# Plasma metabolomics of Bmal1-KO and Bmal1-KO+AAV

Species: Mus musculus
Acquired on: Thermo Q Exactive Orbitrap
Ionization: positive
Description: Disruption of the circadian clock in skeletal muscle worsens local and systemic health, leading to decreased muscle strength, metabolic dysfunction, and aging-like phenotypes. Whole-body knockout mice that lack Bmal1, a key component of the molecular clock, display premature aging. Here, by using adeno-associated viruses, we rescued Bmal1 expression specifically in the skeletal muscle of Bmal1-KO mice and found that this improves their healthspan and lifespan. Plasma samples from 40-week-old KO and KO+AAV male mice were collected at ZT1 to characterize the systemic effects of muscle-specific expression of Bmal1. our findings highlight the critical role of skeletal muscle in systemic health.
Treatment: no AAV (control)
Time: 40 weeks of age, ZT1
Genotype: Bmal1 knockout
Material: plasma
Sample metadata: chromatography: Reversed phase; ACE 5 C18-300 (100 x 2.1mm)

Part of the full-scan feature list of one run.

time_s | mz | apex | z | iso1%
378 | 155.080 | 4.9e5 | - | -
378 | 104.062 | 3.8e5 | - | -
378 | 81.521 | 3.2e5 | - | -
378 | 93.070 | 1.1e5 | - | -
378 | 125.097 | 4.4e5 | - | -
378 | 331.163 | 2.9e5 | - | -
378 | 74.024 | 2.5e5 | - | -
378 | 534.187 | 2.0e5 | - | -
378 | 118.065 | 3.7e5 | - | -
378 | 78.046 | 2.1e5 | - | -
378 | 190.085 | 3.0e5 | - | -
378 | 89.507 | 1.8e5 | - | -
378 | 174.148 | 2.0e5 | - | -
378 | 174.109 | 1.9e5 | - | -
378 | 162.998 | 1.8e5 | - | -
379 | 239.175 | 2.7e5 | - | -
379 | 324.109 | 2.5e5 | - | -
379 | 239.138 | 3.9e5 | - | -
379 | 267.134 | 2.0e5 | - | -
379 | 159.065 | 1.4e5 | - | -
379 | 279.157 | 1.1e5 | - | -
379 | 158.027 | 1.1e5 | - | -
379 | 154.967 | 1.2e5 | - | -
380 | 156.966 | 1.6e5 | - | -
380 | 79.018 | 7.4e5 | - | -
380 | 158.003 | 6.3e5 | - | -
380 | 271.091 | 2.2e5 | - | -
380 | 129.127 | 1.5e5 | - | -
380 | 309.047 | 1.1e5 | - | -
380 | 293.073 | 4.2e5 | 1 | 12
380 | 102.013 | 1.3e5 | - | -
380 | 174.576 | 9.5e4 | - | -
381 | 171.112 | 2.5e5 | - | -
381 | 144.101 | 2.2e5 | - | -
381 | 235.169 | 1.4e5 | - | -
381 | 125.107 | 1.0e5 | - | -
381 | 130.008 | 3.7e5 | - | -
381 | 325.088 | 3.4e5 | 1 | 17
381 | 83.536 | 1.6e5 | - | -
381 | 341.062 | 1.2e5 | 1 | 19
381 | 83.038 | 1.3e5 | - | -
381 | 89.108 | 1.2e5 | - | -
382 | 141.054 | 3.0e5 | 1 | 8
382 | 108.081 | 2.6e5 | 1 | 9
382 | 251.136 | 1.1e5 | - | -
383 | 169.097 | 1.1e5 | - | -
384 | 310.127 | 1.8e5 | 1 | 19
384 | 88.024 | 5.9e5 | - | -
384 | 212.091 | 2.0e5 | 1 | 9
385 | 155.070 | 3.1e5 | 1 | 9
385 | 156.042 | 7.0e5 | - | -
385 | 148.018 | 1.5e5 | - | -
385 | 122.019 | 1.2e5 | - | -
386 | 128.107 | 5.2e5 | 1 | 8
386 | 146.117 | 2.2e5 | 1 | 7
387 | 222.079 | 1.4e5 | - | -
387 | 113.035 | 9.7e4 | - | -
388 | 161.091 | 6.6e5 | 1 | 7
388 | 115.087 | 1.9e5 | - | -
388 | 72.081 | 1.6e5 | - | -
388 | 183.074 | 1.2e5 | - | -
388 | 104.107 | 9.9e4 | - | -
390 | 176.013 | 9.8e4 | - | -
391 | 144.102 | 2.2e5 | 1 | 6
391 | 136.076 | 3.1e5 | 1 | 7
391 | 163.086 | 1.4e5 | - | -
391 | 231.073 | 1.2e5 | - | -
392 | 94.065 | 1.2e5 | - | -
392 | 212.110 | 1.1e5 | - | -
392 | 157.083 | 2.3e5 | - | -
393 | 123.080 | 3.6e5 | 1 | 5
393 | 231.133 | 2.4e5 | 1 | 10
393 | 100.076 | 1.2e5 | - | -
393 | 160.096 | 2.1e5 | - | -
394 | 176.971 | 2.5e5 | - | -
394 | 115.039 | 9.6e4 | - | -
395 | 252.122 | 3.4e5 | 1 | 16
396 | 140.107 | 5.5e5 | 1 | 10
396 | 194.117 | 7.9e5 | - | -
396 | 158.081 | 4.1e5 | 1 | 7
396 | 238.633 | 9.7e4 | - | -
397 | 325.088 | 1.2e5 | 1 | 16
397 | 212.127 | 9.5e4 | - | -
398 | 144.102 | 1.5e5 | - | -
398 | 276.143 | 2.7e5 | 1 | 14
399 | 245.149 | 1.9e5 | 1 | 11
399 | 166.122 | 1.1e5 | - | -
399 | 221.090 | 4.0e5 | 1 | 10
399 | 216.099 | 1.2e5 | - | -
400 | 244.165 | 2.1e5 | 1 | 11
400 | 257.062 | 1.1e5 | - | -
400 | 185.116 | 1.0e5 | - | -
400 | 311.072 | 1.2e5 | - | -
400 | 117.055 | 9.4e5 | 1 | 6
400 | 243.096 | 6.7e5 | 1 | 12
400 | 170.544 | 4.9e5 | 2 | 18
400 | 99.044 | 3.5e5 | 1 | 6
400 | 81.034 | 2.0e5 | - | -
400 | 506.171 | 1.8e5 | 1 | 39
400 | 182.052 | 1.8e5 | 2 | 21
